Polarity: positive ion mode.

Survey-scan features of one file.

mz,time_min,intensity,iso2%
101.070,12.41,1.3e1,-
112.968,12.41,9.1e0,-
158.005,12.42,1.7e1,-
556.430,12.42,8.1e0,-
102.132,12.43,9.3e0,-
306.892,12.43,6.9e0,-
154.980,12.44,2.5e1,-
171.141,12.44,3.0e0,-
115.965,12.45,2.9e1,-
169.987,12.46,6.1e0,-
101.073,12.46,1.1e1,-
185.985,12.46,4.1e0,-
110.523,12.47,6.1e0,-
112.120,12.47,3.0e0,-
523.350,12.48,2.4e1,-
284.912,12.48,9.1e0,-
416.234,12.48,2.5e0,-
241.883,12.49,2.9e1,-
114.015,12.49,9.8e0,-
165.989,12.50,1.8e1,-
140.953,12.51,1.3e1,-
113.519,12.51,4.1e0,-
223.986,12.52,2.2e1,-
157.996,12.52,1.0e1,-
108.022,12.52,5.1e0,-
124.954,12.52,5.1e0,-
142.991,12.53,1.4e1,-
109.518,12.53,4.1e0,-
178.998,12.54,1.0e1,-
102.508,12.55,6.8e0,-
151.948,12.56,3.0e0,-
114.965,12.57,4.1e0,-
495.384,12.57,5.1e0,-
166.986,12.58,3.0e0,-
100.011,12.59,1.6e1,-
140.994,12.60,2.8e1,-
108.958,12.60,6.1e0,-
178.989,12.61,8.6e0,-
100.955,12.61,7.3e0,-
101.504,12.61,5.1e0,-
